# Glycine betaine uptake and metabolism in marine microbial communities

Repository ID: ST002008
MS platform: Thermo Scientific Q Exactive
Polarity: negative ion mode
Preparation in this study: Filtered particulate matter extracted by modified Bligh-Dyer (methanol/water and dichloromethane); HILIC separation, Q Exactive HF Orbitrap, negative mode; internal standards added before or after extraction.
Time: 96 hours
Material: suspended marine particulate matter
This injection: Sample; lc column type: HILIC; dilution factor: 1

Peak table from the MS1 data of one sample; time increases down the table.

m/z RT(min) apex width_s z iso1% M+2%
87.0188 17.20 1.4e5 13 - - -
166.0536 17.20 1.2e5 25 - - -
60.9669 17.21 2.0e5 16 - - -
162.0665 17.23 2.3e5 22 - - -
111.0189 17.23 1.4e5 7 - - -
103.9978 17.23 1.0e5 24 - - -
118.0400 17.24 6.3e5 4 - - -
131.0353 17.24 6.0e5 5 - - -
120.0556 17.24 5.2e5 10 - - -
105.0447 17.24 5.2e5 8 - - -
171.0669 17.24 5.2e5 4 - - -
157.0512 17.24 5.1e5 4 - - -
130.0400 17.24 5.0e5 13 - - -
163.0617 17.24 4.9e5 9 - - -
159.0668 17.24 4.5e5 4 - - -
148.9610 17.24 4.5e5 98 - - -
238.9485 17.24 3.2e5 84 - - -
190.0728 17.24 2.7e5 8 - - -
61.0164 17.24 2.3e5 10 - - -
146.0715 17.24 2.2e5 7 - - -
144.0558 17.24 1.9e5 15 - - -
202.0730 17.24 1.8e5 7 - - -
286.8885 17.24 1.2e5 4 - - -
348.8705 17.26 1.6e5 10 - - -
240.9460 17.26 1.0e5 8 - - -
256.9112 17.27 2.6e5 12 - - -
227.9830 17.27 1.7e5 8 - - -
80.9156 17.27 1.1e5 9 - - -
285.9068 17.27 1.1e5 8 - - -
174.9738 17.27 1.1e5 9 - - -
101.0233 17.29 1.5e5 96 - - -
249.9702 17.29 1.5e5 15 - - -
162.9592 17.31 1.3e5 13 - - -
136.0506 17.32 6.2e5 10 - - -
122.0349 17.32 6.0e5 4 - - -
148.0506 17.32 5.7e5 5 - - -
121.0509 17.32 5.1e5 4 - - -
107.0240 17.32 3.3e5 12 - - -
121.0396 17.32 2.8e5 8 - - -
149.0459 17.32 2.2e5 18 - - -
96.0080 17.32 2.1e5 13 - - -
147.0667 17.32 2.0e5 8 - - -
93.0082 17.32 1.9e5 22 - - -
152.0458 17.32 1.2e5 8 - - -
171.1383 17.32 1.2e5 5 - - -
109.9409 17.32 8.5e4 8 - - -
150.0664 17.34 3.7e5 19 - - -
232.9240 17.34 1.5e5 22 - - -
61.9983 17.35 2.1e5 15 - - -
112.9846 17.35 1.1e5 8 - - -
61.0055 17.37 2.0e5 7 - - -
100.0393 17.40 1.1e5 22 - - -
60.8697 17.42 6.0e5 5 - - -
116.9275 17.43 5.4e5 97 - - -
198.0781 17.43 1.9e5 19 - - -
60.9665 17.43 1.4e5 9 - - -
129.0547 17.43 1.2e5 5 - - -
286.8887 17.45 1.4e5 9 - - -
72.0079 17.45 1.3e5 6 - - -
105.9348 17.45 1.0e5 10 - - -
88.0028 17.47 1.2e5 10 - - -
92.0494 17.48 1.5e5 8 - - -
266.9100 17.48 1.2e5 9 - - -
173.0461 17.48 1.2e5 10 - - -
213.0729 17.50 1.6e5 10 - - -
60.9791 17.53 3.7e5 21 - - -
322.9190 17.53 1.5e5 27 - - -
165.0186 17.54 1.6e5 46 - - -
244.9037 17.54 1.3e5 6 - - -
99.9247 17.54 1.1e5 10 - - -
203.9285 17.56 1.4e5 11 - - -
257.9475 17.58 8.0e4 9 - - -
129.0912 17.61 1.0e5 6 - - -
192.9719 17.61 9.8e4 9 - - -
78.9176 17.61 9.2e4 7 - - -
249.9703 17.62 9.3e4 17 - - -
227.9795 17.64 2.2e5 26 - - -
60.9667 17.66 1.9e5 10 - - -
98.9657 17.70 2.1e5 105 - - -
184.9374 17.70 1.2e5 11 - - -
105.9347 17.70 1.2e5 31 - - -
87.0188 17.70 1.2e5 9 - - -
223.9251 17.72 1.0e5 17 - - -
253.9027 17.73 2.2e5 49 - - -
63.9995 17.73 1.6e5 15 - - -
322.9186 17.73 1.4e5 8 - - -
88.0028 17.73 1.1e5 6 - - -
245.9138 17.75 2.5e5 17 - - -
60.9566 17.77 3.5e5 36 - - -
247.9121 17.77 1.5e5 9 - - -
304.9207 17.77 1.2e5 13 - - -
236.9147 17.78 1.8e5 28 - - -
286.8886 17.78 1.4e5 19 - - -
148.0507 17.80 6.3e5 4 - - -
82.0286 17.80 6.3e5 4 - - -
68.0130 17.80 6.1e5 8 - - -
163.0618 17.80 5.0e5 6 - - -
177.0775 17.80 2.7e5 6 - - -
108.0192 17.80 2.5e5 12 - - -
162.0665 17.80 2.5e5 5 - - -
